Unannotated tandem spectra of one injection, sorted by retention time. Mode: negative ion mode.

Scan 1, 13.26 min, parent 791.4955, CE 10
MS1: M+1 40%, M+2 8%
| m/z | rel. int. |
|---|---|
| 119.1296 | 26 |
| 138.8666 | 16 |
| 198.7877 | 28 |
| 249.1846 | 68 |
| 277.2144 | 64 |
| 277.2216 | 96 |
| 282.1636 | 17 |
| 418.9014 | 21 |
| 463.7523 | 40 |
| 628.4765 | 20 |
| 707.4073 | 26 |
| 745.5536 | 20 |
| 746.4903 | 33 |
| 747.4944 | 34 |
| 755.8896 | 26 |
| 771.6437 | 19 |
| 773.5058 | 18 |
| 791.5001 | 100 |

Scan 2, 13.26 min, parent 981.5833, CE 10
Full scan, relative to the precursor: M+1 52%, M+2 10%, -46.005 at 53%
| m/z | rel. int. |
|---|---|
| 233.2279 | 49 |
| 277.2169 | 56 |
| 347.8859 | 24 |
| 380.1262 | 34 |
| 397.1356 | 15 |
| 517.5341 | 15 |
| 657.3507 | 29 |
| 658.3518 | 21 |
| 767.1475 | 33 |
| 835.9841 | 18 |
| 882.7029 | 24 |
| 935.5759 | 100 |
| 936.5691 | 25 |
| 936.5869 | 39 |
| 979.7980 | 26 |
| 981.5713 | 47 |

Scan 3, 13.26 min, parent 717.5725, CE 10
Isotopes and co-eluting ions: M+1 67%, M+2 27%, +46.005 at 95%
| m/z | rel. int. |
|---|---|
| 255.2341 | 27 |
| 362.9602 | 20 |
| 372.1731 | 40 |
| 383.7099 | 14 |
| 513.1778 | 10 |
| 608.9622 | 11 |
| 621.9662 | 10 |
| 627.5162 | 44 |
| 627.5399 | 37 |
| 627.5666 | 28 |
| 628.5249 | 34 |
| 629.5327 | 7 |
| 715.3090 | 13 |
| 717.5711 | 100 |

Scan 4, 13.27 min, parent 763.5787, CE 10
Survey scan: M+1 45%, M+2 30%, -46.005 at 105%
| m/z | rel. int. |
|---|---|
| 134.8982 | 33 |
| 572.6357 | 10 |
| 627.5179 | 74 |
| 628.5159 | 11 |
| 630.5189 | 44 |
| 677.5325 | 12 |
| 717.5767 | 80 |
| 717.5950 | 41 |
| 717.6207 | 28 |
| 718.5725 | 100 |
| 718.5875 | 80 |
| 718.6104 | 16 |
| 718.8553 | 21 |
| 719.5791 | 23 |
| 719.5991 | 22 |
| 720.5577 | 13 |
| 720.7455 | 19 |
| 763.5818 | 51 |

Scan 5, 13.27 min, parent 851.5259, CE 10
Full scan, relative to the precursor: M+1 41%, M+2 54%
| m/z | rel. int. |
|---|---|
| 223.1008 | 10 |
| 461.7228 | 15 |
| 554.8526 | 11 |
| 588.1157 | 10 |
| 676.0948 | 12 |
| 768.8028 | 6 |
| 771.1190 | 13 |
| 833.5126 | 100 |
| 834.5112 | 68 |
| 834.5441 | 6 |
| 835.5040 | 8 |
| 835.5225 | 8 |
| 835.5417 | 7 |
| 835.5796 | 9 |
| 837.5453 | 20 |
| 851.5268 | 43 |

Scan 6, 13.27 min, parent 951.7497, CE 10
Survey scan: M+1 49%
| m/z | rel. int. |
|---|---|
| 281.2570 | 18 |
| 282.2591 | 13 |
| 290.1841 | 16 |
| 291.8742 | 10 |
| 331.1914 | 24 |
| 526.2347 | 10 |
| 768.5318 | 13 |
| 809.6049 | 29 |
| 823.7211 | 13 |
| 856.7189 | 43 |
| 951.7512 | 100 |

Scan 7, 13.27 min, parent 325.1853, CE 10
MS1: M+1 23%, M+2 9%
| m/z | rel. int. |
|---|---|
| 183.0086 | 17 |
| 183.0140 | 11 |
| 197.0304 | 12 |
| 199.0300 | 8 |
| 249.0879 | 10 |
| 251.7413 | 5 |
| 262.8067 | 12 |
| 263.0973 | 10 |
| 288.1249 | 14 |
| 325.1839 | 100 |

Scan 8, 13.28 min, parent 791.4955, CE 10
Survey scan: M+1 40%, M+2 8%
| m/z | rel. int. |
|---|---|
| 210.9821 | 8 |
| 249.1847 | 44 |
| 249.1913 | 27 |
| 277.2137 | 27 |
| 277.2199 | 36 |
| 283.2659 | 7 |
| 498.2732 | 7 |
| 515.3151 | 10 |
| 612.3817 | 9 |
| 619.7435 | 5 |
| 630.5120 | 10 |
| 735.3519 | 13 |
| 744.6129 | 8 |
| 745.4825 | 17 |
| 746.4985 | 7 |
| 747.6839 | 14 |
| 748.9575 | 9 |
| 791.4888 | 100 |

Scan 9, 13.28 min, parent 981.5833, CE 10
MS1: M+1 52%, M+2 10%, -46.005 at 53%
| m/z | rel. int. |
|---|---|
| 179.0545 | 20 |
| 273.2251 | 28 |
| 277.2167 | 100 |
| 277.2335 | 40 |
| 291.2310 | 25 |
| 363.1122 | 30 |
| 416.1482 | 29 |
| 505.0483 | 28 |
| 657.3427 | 25 |
| 657.3524 | 86 |
| 659.3580 | 41 |
| 675.3615 | 32 |
| 676.3662 | 18 |
| 786.1348 | 20 |
| 820.4296 | 33 |
| 935.5654 | 27 |
| 981.5734 | 29 |
| 981.5873 | 29 |

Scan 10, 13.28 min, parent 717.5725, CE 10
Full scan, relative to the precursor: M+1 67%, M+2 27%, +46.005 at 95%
| m/z | rel. int. |
|---|---|
| 112.9833 | 10 |
| 480.2563 | 5 |
| 482.7951 | 5 |
| 485.3395 | 5 |
| 496.5190 | 5 |
| 627.5131 | 17 |
| 627.5250 | 24 |
| 628.5355 | 23 |
| 629.5290 | 31 |
| 649.8297 | 11 |
| 673.5591 | 7 |
| 674.5569 | 18 |
| 699.4429 | 8 |
| 701.5454 | 5 |
| 717.5747 | 100 |

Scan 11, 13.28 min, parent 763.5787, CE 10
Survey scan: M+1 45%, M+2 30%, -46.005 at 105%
| m/z | rel. int. |
|---|---|
| 279.2341 | 21 |
| 303.2393 | 21 |
| 447.3088 | 8 |
| 478.2154 | 18 |
| 501.9595 | 17 |
| 521.5416 | 13 |
| 628.5319 | 8 |
| 657.0119 | 13 |
| 695.5458 | 7 |
| 702.5345 | 8 |
| 702.5555 | 22 |
| 717.5602 | 32 |
| 717.5740 | 27 |
| 718.5723 | 100 |
| 719.5762 | 38 |
| 719.5955 | 8 |
| 720.7100 | 17 |
| 763.5813 | 87 |

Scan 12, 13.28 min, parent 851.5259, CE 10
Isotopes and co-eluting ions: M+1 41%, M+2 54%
| m/z | rel. int. |
|---|---|
| 296.8958 | 15 |
| 618.6132 | 16 |
| 631.8312 | 13 |
| 681.7919 | 8 |
| 741.1363 | 14 |
| 750.6276 | 8 |
| 757.4948 | 11 |
| 767.2490 | 13 |
| 777.0226 | 19 |
| 805.8026 | 22 |
| 833.5110 | 100 |
| 834.1899 | 16 |
| 834.5101 | 44 |
| 834.5562 | 17 |
| 835.5164 | 23 |
| 835.5419 | 10 |
| 836.5074 | 42 |
| 851.5245 | 52 |

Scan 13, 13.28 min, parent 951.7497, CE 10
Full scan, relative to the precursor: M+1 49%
| m/z | rel. int. |
|---|---|
| 316.2394 | 13 |
| 332.2015 | 20 |
| 357.2232 | 12 |
| 564.9835 | 28 |
| 585.1052 | 8 |
| 593.0913 | 20 |
| 614.8455 | 13 |
| 700.3049 | 10 |
| 752.3031 | 10 |
| 762.7145 | 17 |
| 773.2652 | 8 |
| 777.4855 | 8 |
| 785.9268 | 11 |
| 838.3117 | 21 |
| 951.7411 | 100 |

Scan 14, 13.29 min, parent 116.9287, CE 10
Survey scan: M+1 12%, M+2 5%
| m/z | rel. int. |
|---|---|
| 59.8934 | 15 |
| 69.0243 | 9 |
| 73.8772 | 13 |
| 78.0679 | 11 |
| 80.9860 | 9 |
| 101.9613 | 7 |
| 106.9810 | 38 |
| 116.9286 | 100 |

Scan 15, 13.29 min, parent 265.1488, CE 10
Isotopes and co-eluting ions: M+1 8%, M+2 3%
| m/z | rel. int. |
|---|---|
| 145.8979 | 8 |
| 200.0456 | 7 |
| 209.0498 | 19 |
| 212.0917 | 14 |
| 226.0812 | 18 |
| 265.1470 | 100 |

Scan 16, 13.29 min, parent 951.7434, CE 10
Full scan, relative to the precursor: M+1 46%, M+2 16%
| m/z | rel. int. |
|---|---|
| 174.0687 | 11 |
| 180.1158 | 6 |
| 258.9106 | 5 |
| 313.1781 | 7 |
| 315.1988 | 7 |
| 356.1932 | 13 |
| 410.8687 | 9 |
| 512.8911 | 9 |
| 595.0227 | 5 |
| 695.4906 | 6 |
| 751.7660 | 7 |
| 773.6443 | 10 |
| 785.6324 | 10 |
| 787.0117 | 5 |
| 905.6698 | 10 |
| 951.7323 | 100 |

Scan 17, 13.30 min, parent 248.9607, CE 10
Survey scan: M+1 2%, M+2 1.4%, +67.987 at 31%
| m/z | rel. int. |
|---|---|
| 111.9285 | 100 |
| 221.9425 | 36 |

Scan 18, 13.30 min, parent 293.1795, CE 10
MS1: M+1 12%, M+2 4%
| m/z | rel. int. |
|---|---|
| 96.9607 | 58 |
| 116.9287 | 28 |
| 157.0533 | 19 |
| 160.0559 | 27 |
| 160.8986 | 17 |
| 190.0722 | 24 |
| 215.8296 | 19 |
| 237.0235 | 13 |
| 247.0944 | 15 |
| 254.1332 | 69 |
| 293.1765 | 100 |

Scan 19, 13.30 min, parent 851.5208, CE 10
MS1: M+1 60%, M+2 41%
| m/z | rel. int. |
|---|---|
| 255.2322 | 9 |
| 416.8681 | 13 |
| 655.4450 | 10 |
| 692.4902 | 12 |
| 730.7390 | 11 |
| 767.6612 | 7 |
| 796.8632 | 21 |
| 820.8946 | 10 |
| 833.5125 | 56 |
| 834.0406 | 8 |
| 834.2785 | 15 |
| 834.5101 | 100 |
| 835.5228 | 25 |
| 835.5480 | 22 |
| 836.5062 | 22 |
| 836.5215 | 21 |
| 843.0341 | 7 |
| 851.5161 | 43 |

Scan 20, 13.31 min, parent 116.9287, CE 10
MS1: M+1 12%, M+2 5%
| m/z | rel. int. |
|---|---|
| 99.9274 | 100 |
| 116.9278 | 25 |

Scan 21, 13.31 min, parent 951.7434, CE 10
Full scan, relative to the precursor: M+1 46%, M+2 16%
| m/z | rel. int. |
|---|---|
| 234.1254 | 8 |
| 235.0547 | 12 |
| 244.1748 | 9 |
| 267.0316 | 15 |
| 283.2697 | 9 |
| 285.1758 | 7 |
| 286.1547 | 12 |
| 358.2075 | 19 |
| 487.9902 | 11 |
| 571.5665 | 9 |
| 649.3466 | 16 |
| 696.4966 | 16 |
| 746.9607 | 8 |
| 809.2594 | 18 |
| 866.2089 | 49 |
| 906.7314 | 7 |
| 951.7316 | 90 |
| 951.7546 | 100 |

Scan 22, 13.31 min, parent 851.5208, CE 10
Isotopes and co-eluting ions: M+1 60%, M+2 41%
| m/z | rel. int. |
|---|---|
| 360.8271 | 5 |
| 432.8407 | 8 |
| 458.3486 | 6 |
| 558.9733 | 15 |
| 631.7971 | 8 |
| 833.5128 | 100 |
| 834.4933 | 7 |
| 834.5245 | 15 |
| 834.5419 | 16 |
| 835.5203 | 38 |
| 836.5031 | 9 |
| 836.5204 | 19 |
| 836.9231 | 9 |
| 851.5246 | 53 |

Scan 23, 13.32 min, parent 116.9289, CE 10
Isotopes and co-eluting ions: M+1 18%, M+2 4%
| m/z | rel. int. |
|---|---|
| 50.9172 | 29 |
| 56.0181 | 24 |
| 68.0222 | 25 |
| 90.0450 | 38 |
| 95.9940 | 25 |
| 99.9257 | 27 |
| 100.0382 | 14 |
| 116.9302 | 100 |

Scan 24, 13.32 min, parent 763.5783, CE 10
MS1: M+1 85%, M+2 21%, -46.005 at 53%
| m/z | rel. int. |
|---|---|
| 277.2205 | 21 |
| 279.2348 | 51 |
| 350.9024 | 17 |
| 505.8035 | 12 |
| 563.2965 | 28 |
| 610.7319 | 13 |
| 625.0621 | 14 |
| 629.5212 | 29 |
| 629.5313 | 31 |
| 631.5292 | 16 |
| 674.5197 | 18 |
| 717.5745 | 30 |
| 718.5657 | 20 |
| 718.5835 | 100 |
| 719.5616 | 21 |
| 719.5791 | 61 |
| 721.5847 | 18 |
| 763.5723 | 85 |

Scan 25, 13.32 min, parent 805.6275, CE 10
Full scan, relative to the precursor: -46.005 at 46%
| m/z | rel. int. |
|---|---|
| 213.1851 | 56 |
| 414.6706 | 21 |
| 429.1716 | 21 |
| 467.3766 | 59 |
| 474.3033 | 30 |
| 505.9540 | 12 |
| 627.5202 | 100 |
| 627.5425 | 19 |
| 628.5375 | 15 |
| 629.5366 | 20 |
| 633.6990 | 11 |
| 674.7636 | 39 |
| 759.6364 | 30 |
| 760.6196 | 41 |
| 760.6342 | 26 |
| 760.6630 | 17 |
| 761.6056 | 25 |
| 805.6340 | 27 |

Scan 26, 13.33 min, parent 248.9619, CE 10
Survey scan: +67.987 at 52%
| m/z | rel. int. |
|---|---|
| 123.0454 | 64 |
| 204.4446 | 100 |

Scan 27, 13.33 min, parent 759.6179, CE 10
| m/z | rel. int. |
|---|---|
| 216.8950 | 19 |
| 225.2316 | 19 |
| 308.1037 | 28 |
| 536.3677 | 13 |
| 552.5010 | 14 |
| 627.5248 | 32 |
| 628.5566 | 13 |
| 629.5221 | 25 |
| 653.2952 | 34 |
| 710.9485 | 17 |
| 714.5561 | 40 |
| 714.5700 | 24 |
| 715.5556 | 19 |
| 716.5493 | 13 |
| 716.6399 | 22 |
| 717.5786 | 90 |
| 756.6243 | 18 |
| 759.6230 | 100 |

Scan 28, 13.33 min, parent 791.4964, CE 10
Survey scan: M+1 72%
| m/z | rel. int. |
|---|---|
| 156.8365 | 16 |
| 249.1902 | 100 |
| 254.8795 | 12 |
| 277.2202 | 19 |
| 277.2291 | 15 |
| 280.0779 | 13 |
| 320.8720 | 56 |
| 485.2680 | 18 |
| 594.0629 | 51 |
| 600.6782 | 30 |
| 729.8112 | 29 |
| 746.5002 | 16 |
| 746.5485 | 19 |

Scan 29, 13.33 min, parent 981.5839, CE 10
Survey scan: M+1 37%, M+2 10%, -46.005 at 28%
| m/z | rel. int. |
|---|---|
| 127.0468 | 60 |
| 277.2133 | 38 |
| 277.2241 | 19 |
| 283.0623 | 13 |
| 379.1246 | 65 |
| 380.1272 | 48 |
| 397.1515 | 75 |
| 398.1433 | 35 |
| 504.5468 | 26 |
| 675.3658 | 23 |
| 727.6050 | 25 |
| 935.5702 | 14 |
| 935.5850 | 18 |
| 935.6076 | 20 |
| 936.5781 | 17 |
| 936.6259 | 25 |
| 981.5750 | 100 |
| 981.5932 | 32 |

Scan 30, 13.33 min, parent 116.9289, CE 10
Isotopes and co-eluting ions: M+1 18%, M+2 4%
| m/z | rel. int. |
|---|---|
| 99.9270 | 100 |

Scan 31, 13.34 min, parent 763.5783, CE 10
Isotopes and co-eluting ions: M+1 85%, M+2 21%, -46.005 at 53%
| m/z | rel. int. |
|---|---|
| 176.9874 | 15 |
| 330.9160 | 12 |
| 411.3032 | 17 |
| 423.3244 | 14 |
| 473.8878 | 11 |
| 475.5646 | 14 |
| 507.3298 | 9 |
| 581.4518 | 16 |
| 627.5293 | 28 |
| 628.5162 | 11 |
| 628.5315 | 19 |
| 717.5674 | 31 |
| 717.5775 | 58 |
| 718.5694 | 53 |
| 718.5912 | 14 |
| 719.5609 | 16 |
| 720.5666 | 11 |
| 763.5784 | 100 |

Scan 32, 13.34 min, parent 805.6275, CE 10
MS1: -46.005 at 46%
| m/z | rel. int. |
|---|---|
| 447.0209 | 16 |
| 520.8130 | 21 |
| 575.0399 | 15 |
| 619.7773 | 20 |
| 627.5184 | 80 |
| 628.5183 | 18 |
| 628.5315 | 37 |
| 670.4571 | 23 |
| 724.5060 | 19 |
| 759.6185 | 69 |
| 759.6382 | 45 |
| 760.6132 | 42 |
| 760.6314 | 90 |
| 761.7516 | 46 |
| 777.0704 | 11 |
| 805.6166 | 100 |

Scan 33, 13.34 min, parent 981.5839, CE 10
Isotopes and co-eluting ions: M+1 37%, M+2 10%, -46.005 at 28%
| m/z | rel. int. |
|---|---|
| 100.9048 | 20 |
| 169.1227 | 41 |
| 255.2383 | 36 |
| 277.2131 | 36 |
| 277.2207 | 30 |
| 379.1204 | 62 |
| 397.1430 | 24 |
| 415.1429 | 21 |
| 428.8446 | 51 |
| 444.5121 | 42 |
| 460.2491 | 36 |
| 657.3430 | 21 |
| 767.7586 | 17 |
| 857.7149 | 78 |
| 935.5854 | 21 |
| 936.6157 | 30 |
| 981.5731 | 43 |
| 981.5836 | 100 |

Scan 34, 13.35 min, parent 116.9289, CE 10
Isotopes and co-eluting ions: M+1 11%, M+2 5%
| m/z | rel. int. |
|---|---|
| 53.9129 | 24 |
| 54.0757 | 30 |
| 57.9071 | 24 |
| 63.0103 | 19 |
| 68.9504 | 17 |
| 69.9184 | 19 |
| 80.9598 | 14 |
| 89.8920 | 29 |
| 102.1117 | 15 |
| 103.8558 | 13 |
| 116.9257 | 37 |
| 116.9299 | 100 |

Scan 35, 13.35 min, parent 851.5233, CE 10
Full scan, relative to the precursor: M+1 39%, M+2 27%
| m/z | rel. int. |
|---|---|
| 279.2324 | 32 |
| 318.8398 | 10 |
| 502.8511 | 12 |
| 656.0765 | 21 |
| 715.5043 | 17 |
| 767.8121 | 11 |
| 833.5032 | 97 |
| 833.5461 | 11 |
| 834.5021 | 8 |
| 834.5179 | 29 |
| 835.5293 | 17 |
| 835.5609 | 22 |
| 836.5343 | 13 |
| 851.5210 | 100 |

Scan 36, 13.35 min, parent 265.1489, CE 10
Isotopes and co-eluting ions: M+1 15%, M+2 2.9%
| m/z | rel. int. |
|---|---|
| 96.9607 | 23 |
| 200.0211 | 21 |
| 225.1009 | 11 |
| 265.1474 | 100 |

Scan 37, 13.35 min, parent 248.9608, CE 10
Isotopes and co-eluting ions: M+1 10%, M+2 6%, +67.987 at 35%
| m/z | rel. int. |
|---|---|
| 128.1594 | 42 |
| 205.0673 | 91 |
| 209.9867 | 35 |
| 232.0928 | 100 |

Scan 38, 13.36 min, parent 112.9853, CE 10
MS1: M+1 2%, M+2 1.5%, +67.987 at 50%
| m/z | rel. int. |
|---|---|
| 99.9262 | 100 |

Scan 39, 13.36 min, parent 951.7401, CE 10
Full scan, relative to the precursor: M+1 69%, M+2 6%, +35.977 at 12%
| m/z | rel. int. |
|---|---|
| 235.1702 | 17 |
| 293.2153 | 100 |
| 311.2273 | 16 |
| 473.4039 | 48 |
| 502.8892 | 17 |
| 614.8180 | 19 |
| 684.0607 | 13 |
| 725.6981 | 11 |
| 732.1651 | 44 |
| 771.9904 | 12 |
| 803.4775 | 35 |
| 836.6613 | 15 |
| 904.7313 | 38 |
| 951.7427 | 72 |

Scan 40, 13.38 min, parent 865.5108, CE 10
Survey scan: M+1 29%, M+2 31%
| m/z | rel. int. |
|---|---|
| 112.9865 | 7 |
| 205.1951 | 16 |
| 281.2701 | 17 |
| 283.1195 | 21 |
| 283.2520 | 21 |
| 327.2273 | 16 |
| 327.2348 | 24 |
| 339.9887 | 8 |
| 449.8628 | 39 |
| 495.7541 | 14 |
| 569.5163 | 18 |
| 596.2749 | 16 |
| 782.4932 | 16 |
| 798.7307 | 12 |
| 800.3520 | 8 |
| 822.6240 | 24 |
| 839.4554 | 13 |
| 865.5087 | 100 |

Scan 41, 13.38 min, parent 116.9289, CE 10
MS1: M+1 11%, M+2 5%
| m/z | rel. int. |
|---|---|
| 100.9252 | 100 |

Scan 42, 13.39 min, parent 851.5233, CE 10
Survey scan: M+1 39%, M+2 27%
| m/z | rel. int. |
|---|---|
| 342.8696 | 35 |
| 366.2245 | 19 |
| 619.0228 | 13 |
| 643.5092 | 35 |
| 718.5560 | 50 |
| 768.7629 | 26 |
| 806.8234 | 18 |
| 817.2612 | 13 |
| 833.5141 | 100 |
| 833.5515 | 22 |
| 834.5165 | 42 |
| 835.5054 | 42 |
| 835.5217 | 13 |
| 836.5097 | 31 |
| 851.5187 | 31 |

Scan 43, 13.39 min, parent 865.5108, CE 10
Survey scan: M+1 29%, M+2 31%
| m/z | rel. int. |
|---|---|
| 111.0427 | 12 |
| 274.8858 | 20 |
| 283.2432 | 56 |
| 327.2627 | 38 |
| 329.2433 | 10 |
| 478.8439 | 10 |
| 515.8762 | 20 |
| 546.8558 | 25 |
| 637.9083 | 19 |
| 710.1259 | 14 |
| 723.0471 | 9 |
| 730.8317 | 10 |
| 778.4998 | 11 |
| 818.5807 | 18 |
| 821.6329 | 12 |
| 822.6494 | 15 |
| 839.3671 | 12 |
| 865.5012 | 100 |

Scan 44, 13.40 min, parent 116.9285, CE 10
| m/z | rel. int. |
|---|---|
| 55.0355 | 36 |
| 58.9809 | 37 |
| 61.0379 | 16 |
| 74.8924 | 34 |
| 75.9209 | 35 |
| 78.9732 | 15 |
| 85.1186 | 27 |
| 95.9610 | 15 |
| 96.9068 | 29 |
| 97.0786 | 21 |
| 97.8801 | 57 |
| 101.0809 | 47 |
| 103.1212 | 24 |
| 111.1513 | 17 |
| 114.9317 | 29 |
| 116.9267 | 100 |

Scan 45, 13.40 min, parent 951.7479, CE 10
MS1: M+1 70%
| m/z | rel. int. |
|---|---|
| 203.8913 | 33 |
| 227.0024 | 68 |
| 231.1033 | 30 |
| 363.0094 | 36 |
| 403.2412 | 68 |
| 457.2194 | 20 |
| 493.4090 | 34 |
| 541.6062 | 36 |
| 616.2845 | 41 |
| 744.9655 | 100 |
| 765.1416 | 25 |
| 796.5034 | 38 |
| 817.4995 | 44 |
| 844.7714 | 25 |
| 851.5692 | 56 |
| 907.7135 | 38 |
| 951.7383 | 77 |
| 951.7616 | 31 |

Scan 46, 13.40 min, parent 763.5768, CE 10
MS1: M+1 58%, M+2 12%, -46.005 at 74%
| m/z | rel. int. |
|---|---|
| 255.2278 | 12 |
| 279.2328 | 16 |
| 342.8894 | 9 |
| 355.8334 | 13 |
| 417.7158 | 11 |
| 500.9319 | 19 |
| 520.2654 | 39 |
| 611.3967 | 9 |
| 627.5227 | 29 |
| 628.5358 | 61 |
| 631.1401 | 9 |
| 649.6873 | 16 |
| 717.5670 | 100 |
| 717.6006 | 20 |
| 718.5719 | 23 |
| 719.5757 | 33 |
| 721.6696 | 9 |
| 763.5696 | 49 |

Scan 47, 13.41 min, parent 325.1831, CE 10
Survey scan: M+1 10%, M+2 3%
| m/z | rel. int. |
|---|---|
| 183.0053 | 16 |
| 183.0111 | 41 |
| 185.0066 | 15 |
| 236.0520 | 51 |
| 247.0697 | 26 |
| 261.0724 | 39 |
| 296.0252 | 9 |
| 296.1402 | 13 |
| 298.1731 | 17 |
| 307.9974 | 10 |
| 325.1835 | 100 |

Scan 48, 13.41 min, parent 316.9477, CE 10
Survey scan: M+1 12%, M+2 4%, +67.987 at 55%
| m/z | rel. int. |
|---|---|
| 113.9900 | 100 |
| 116.9322 | 56 |
| 121.0517 | 51 |
| 127.9252 | 28 |
| 141.0456 | 54 |
| 145.0537 | 100 |
| 168.0397 | 33 |
| 220.0328 | 30 |
| 222.0583 | 54 |
| 227.1099 | 82 |
| 247.0405 | 39 |
| 289.1759 | 100 |
| 292.1303 | 37 |

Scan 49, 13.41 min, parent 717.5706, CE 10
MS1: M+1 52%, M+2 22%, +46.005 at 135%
| m/z | rel. int. |
|---|---|
| 196.0487 | 18 |
| 290.1134 | 30 |
| 369.3578 | 10 |
| 420.1674 | 19 |
| 477.3802 | 18 |
| 478.2079 | 12 |
| 518.3748 | 39 |
| 553.6844 | 21 |
| 627.5179 | 100 |
| 627.5372 | 15 |
| 627.5551 | 39 |
| 628.5226 | 19 |
| 628.5358 | 21 |
| 631.3628 | 22 |
| 633.8762 | 14 |
| 646.5587 | 14 |
| 653.4732 | 29 |
| 717.5778 | 22 |

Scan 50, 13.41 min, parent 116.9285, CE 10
| m/z | rel. int. |
|---|---|
| 116.9299 | 100 |

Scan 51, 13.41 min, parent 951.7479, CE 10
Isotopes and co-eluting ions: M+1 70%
| m/z | rel. int. |
|---|---|
| 248.9632 | 41 |
| 307.1922 | 9 |
| 331.1928 | 16 |
| 499.7361 | 7 |
| 512.4264 | 36 |
| 599.2812 | 7 |
| 867.6711 | 9 |
| 870.0160 | 14 |
| 935.7377 | 15 |
| 951.7474 | 100 |

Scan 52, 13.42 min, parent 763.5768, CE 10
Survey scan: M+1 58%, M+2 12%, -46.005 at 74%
| m/z | rel. int. |
|---|---|
| 278.2322 | 7 |
| 323.3029 | 17 |
| 410.8767 | 9 |
| 427.8354 | 13 |
| 440.9704 | 5 |
| 462.9675 | 5 |
| 486.3049 | 7 |
| 627.5231 | 16 |
| 628.5214 | 26 |
| 630.5321 | 11 |
| 645.5314 | 9 |
| 717.5717 | 100 |
| 717.5983 | 14 |
| 718.5677 | 7 |
| 718.5795 | 10 |
| 719.5950 | 26 |
| 761.6239 | 14 |
| 763.5680 | 42 |

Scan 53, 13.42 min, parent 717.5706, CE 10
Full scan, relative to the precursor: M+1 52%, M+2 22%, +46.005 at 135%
| m/z | rel. int. |
|---|---|
| 122.0336 | 11 |
| 248.9604 | 12 |
| 249.1794 | 16 |
| 352.8602 | 14 |
| 384.8613 | 21 |
| 453.1929 | 12 |
| 457.9463 | 10 |
| 469.2195 | 13 |
| 494.8184 | 15 |
| 497.8769 | 28 |
| 553.1811 | 9 |
| 560.6510 | 14 |
| 627.5204 | 56 |
| 628.5248 | 17 |
| 629.5170 | 22 |
| 649.0220 | 11 |
| 657.2440 | 20 |
| 717.5654 | 100 |

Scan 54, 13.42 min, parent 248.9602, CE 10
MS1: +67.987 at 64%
| m/z | rel. int. |
|---|---|
| 94.9369 | 24 |
| 97.9802 | 38 |
| 102.0162 | 25 |
| 106.9010 | 50 |
| 112.9872 | 23 |
| 126.1116 | 26 |
| 135.8787 | 25 |
| 138.1342 | 25 |
| 147.0220 | 33 |
| 161.2118 | 25 |
| 162.1672 | 20 |
| 172.0448 | 39 |
| 188.8159 | 26 |
| 200.9740 | 27 |
| 202.1493 | 80 |
| 221.1550 | 100 |
| 232.8155 | 19 |
| 242.7487 | 25 |

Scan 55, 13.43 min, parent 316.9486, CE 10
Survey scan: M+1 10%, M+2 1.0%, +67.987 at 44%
| m/z | rel. int. |
|---|---|
| 112.9834 | 58 |
| 112.9871 | 100 |
| 114.9913 | 58 |
| 156.0410 | 15 |
| 174.0781 | 29 |
| 233.0802 | 23 |
| 236.1085 | 45 |
| 290.1183 | 19 |
| 299.1970 | 20 |

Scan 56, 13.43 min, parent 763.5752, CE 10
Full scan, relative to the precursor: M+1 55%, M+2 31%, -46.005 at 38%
| m/z | rel. int. |
|---|---|
| 308.9130 | 7 |
| 325.1873 | 24 |
| 479.2986 | 11 |
| 563.3974 | 11 |
| 590.1731 | 9 |
| 614.8171 | 9 |
| 627.5264 | 11 |
| 628.5212 | 22 |
| 628.5432 | 18 |
| 646.5272 | 7 |
| 717.5786 | 100 |
| 718.5569 | 14 |
| 718.5743 | 19 |
| 719.5670 | 47 |
| 719.6053 | 14 |
| 752.8816 | 16 |
| 757.0116 | 16 |
| 763.5712 | 32 |

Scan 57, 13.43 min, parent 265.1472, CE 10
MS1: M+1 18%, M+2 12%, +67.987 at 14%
| m/z | rel. int. |
|---|---|
| 265.1443 | 100 |
| 265.1498 | 27 |

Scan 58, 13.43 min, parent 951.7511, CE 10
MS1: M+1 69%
| m/z | rel. int. |
|---|---|
| 565.7267 | 29 |
| 584.4781 | 44 |
| 617.9539 | 17 |
| 685.0950 | 16 |
| 776.1799 | 100 |
| 798.7180 | 13 |
| 866.6902 | 51 |
| 905.7422 | 25 |
| 951.7609 | 24 |

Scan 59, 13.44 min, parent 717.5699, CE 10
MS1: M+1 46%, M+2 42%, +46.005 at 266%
| m/z | rel. int. |
|---|---|
| 336.8521 | 7 |
| 428.9415 | 14 |
| 446.3021 | 15 |
| 468.8941 | 12 |
| 471.7856 | 11 |
| 516.2914 | 13 |
| 523.3719 | 9 |
| 627.5105 | 17 |
| 627.5263 | 41 |
| 635.9283 | 13 |
| 672.5552 | 9 |
| 672.6967 | 9 |
| 699.3840 | 7 |
| 699.5979 | 7 |
| 701.5353 | 10 |
| 717.5699 | 100 |

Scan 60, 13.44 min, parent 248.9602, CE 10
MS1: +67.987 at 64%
| m/z | rel. int. |
|---|---|
| 164.0700 | 100 |
| 166.0459 | 54 |
| 184.0479 | 60 |

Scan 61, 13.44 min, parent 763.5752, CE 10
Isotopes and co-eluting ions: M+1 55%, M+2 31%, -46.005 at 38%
| m/z | rel. int. |
|---|---|
| 112.9872 | 53 |
| 408.3391 | 15 |
| 487.2290 | 16 |
| 510.3224 | 7 |
| 527.3873 | 6 |
| 534.8287 | 5 |
| 625.4067 | 5 |
| 627.5215 | 49 |
| 627.5660 | 7 |
| 646.5352 | 6 |
| 700.2448 | 13 |
| 717.5751 | 100 |
| 718.5394 | 8 |
| 718.5679 | 61 |
| 718.6003 | 22 |
| 720.5852 | 7 |
| 763.5666 | 15 |
| 763.5821 | 22 |

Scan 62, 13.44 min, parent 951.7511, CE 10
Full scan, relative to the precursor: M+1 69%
| m/z | rel. int. |
|---|---|
| 108.0181 | 17 |
| 235.1683 | 6 |
| 313.1848 | 22 |
| 418.4913 | 23 |
| 494.8486 | 12 |
| 565.8250 | 13 |
| 598.1241 | 12 |
| 673.7015 | 8 |
| 834.4151 | 10 |
| 951.7466 | 100 |

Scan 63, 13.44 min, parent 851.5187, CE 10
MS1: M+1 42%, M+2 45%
| m/z | rel. int. |
|---|---|
| 453.8670 | 13 |
| 563.8046 | 12 |
| 564.8246 | 20 |
| 614.8306 | 10 |
| 629.0543 | 9 |
| 687.9292 | 30 |
| 767.8016 | 18 |
| 776.5233 | 11 |
| 833.5049 | 62 |
| 833.5275 | 55 |
| 834.5140 | 35 |
| 834.5330 | 100 |
| 835.5142 | 12 |
| 835.5401 | 23 |
| 846.1217 | 19 |
| 849.6342 | 13 |
| 851.5173 | 71 |

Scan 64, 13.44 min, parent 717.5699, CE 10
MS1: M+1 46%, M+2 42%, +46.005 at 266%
| m/z | rel. int. |
|---|---|
| 401.9725 | 38 |
| 429.1536 | 12 |
| 485.8719 | 15 |
| 553.7150 | 17 |
| 561.5018 | 19 |
| 593.2997 | 15 |
| 602.4474 | 33 |
| 627.5163 | 100 |
| 628.5251 | 24 |
| 629.5251 | 23 |
| 717.5763 | 83 |

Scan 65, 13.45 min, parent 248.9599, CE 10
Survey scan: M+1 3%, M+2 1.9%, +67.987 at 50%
| m/z | rel. int. |
|---|---|
| 51.9531 | 42 |
| 67.8857 | 96 |
| 70.0743 | 44 |
| 82.9149 | 56 |
| 85.9078 | 49 |
| 97.9782 | 44 |
| 117.0647 | 93 |
| 134.0758 | 47 |
| 136.0863 | 63 |
| 137.1264 | 47 |
| 161.1150 | 84 |
| 172.1048 | 43 |
| 180.8467 | 57 |
| 192.9810 | 51 |
| 193.0533 | 100 |
| 205.9265 | 58 |
| 222.0805 | 81 |
| 225.8250 | 56 |

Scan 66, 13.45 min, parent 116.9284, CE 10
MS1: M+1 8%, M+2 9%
| m/z | rel. int. |
|---|---|
| 99.9253 | 11 |
| 116.9292 | 100 |

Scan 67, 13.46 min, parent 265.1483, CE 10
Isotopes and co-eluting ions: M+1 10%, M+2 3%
| m/z | rel. int. |
|---|---|
| 159.0845 | 7 |
| 195.0465 | 20 |
| 200.0960 | 7 |
| 212.0468 | 20 |
| 225.0906 | 14 |
| 239.0715 | 16 |
| 240.0657 | 16 |
| 242.1084 | 8 |
| 242.9772 | 9 |
| 245.2861 | 7 |
| 265.1462 | 100 |

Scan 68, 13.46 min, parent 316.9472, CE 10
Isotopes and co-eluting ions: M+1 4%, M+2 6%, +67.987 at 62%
| m/z | rel. int. |
|---|---|
| 110.0329 | 29 |
| 112.9853 | 69 |
| 157.0490 | 100 |
| 162.0317 | 53 |
| 179.0271 | 90 |
| 183.0685 | 80 |
| 223.0731 | 63 |
| 248.9597 | 67 |
| 267.1616 | 39 |

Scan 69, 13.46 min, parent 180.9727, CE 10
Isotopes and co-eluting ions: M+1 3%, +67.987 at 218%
| m/z | rel. int. |
|---|---|
| 116.0239 | 100 |

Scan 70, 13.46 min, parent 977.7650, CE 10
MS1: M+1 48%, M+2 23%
| m/z | rel. int. |
|---|---|
| 527.2126 | 40 |
| 636.1214 | 56 |
| 640.8233 | 58 |
| 660.7944 | 31 |
| 695.3834 | 71 |
| 853.3854 | 100 |
| 864.8974 | 40 |

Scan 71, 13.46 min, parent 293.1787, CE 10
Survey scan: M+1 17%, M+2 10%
| m/z | rel. int. |
|---|---|
| 89.0232 | 10 |
| 96.9605 | 26 |
| 119.0482 | 45 |
| 154.0778 | 26 |
| 225.1158 | 9 |
| 237.1686 | 10 |
| 251.0848 | 22 |
| 293.1791 | 100 |

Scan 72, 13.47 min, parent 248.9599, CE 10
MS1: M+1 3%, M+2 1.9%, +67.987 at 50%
| m/z | rel. int. |
|---|---|
| 112.9885 | 97 |
| 170.0703 | 40 |
| 221.1127 | 60 |
| 223.0810 | 82 |
| 229.0593 | 100 |

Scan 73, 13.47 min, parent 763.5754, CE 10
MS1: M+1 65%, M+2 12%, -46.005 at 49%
| m/z | rel. int. |
|---|---|
| 279.2314 | 19 |
| 304.1265 | 7 |
| 627.5173 | 11 |
| 628.5228 | 8 |
| 629.5100 | 11 |
| 640.9550 | 10 |
| 653.9244 | 9 |
| 673.0555 | 10 |
| 682.1014 | 22 |
| 717.5682 | 100 |
| 718.5764 | 65 |
| 718.6033 | 22 |
| 719.5593 | 15 |
| 719.5762 | 42 |
| 756.2075 | 8 |
| 760.9993 | 12 |
| 763.5722 | 55 |
| 763.5840 | 42 |

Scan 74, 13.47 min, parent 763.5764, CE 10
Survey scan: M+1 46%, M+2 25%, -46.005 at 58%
| m/z | rel. int. |
|---|---|
| 86.9882 | 31 |
| 242.1589 | 30 |
| 342.8714 | 32 |
| 362.1005 | 53 |
| 387.2598 | 32 |
| 404.1171 | 33 |
| 426.3420 | 36 |
| 571.1207 | 36 |
| 609.7377 | 70 |
| 627.5159 | 61 |
| 627.5276 | 44 |
| 628.5112 | 34 |
| 717.5709 | 90 |
| 718.5726 | 100 |
| 719.5754 | 60 |
| 721.9352 | 40 |
| 738.5036 | 37 |
| 763.5762 | 58 |

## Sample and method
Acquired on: Waters SYNAPT G2-S
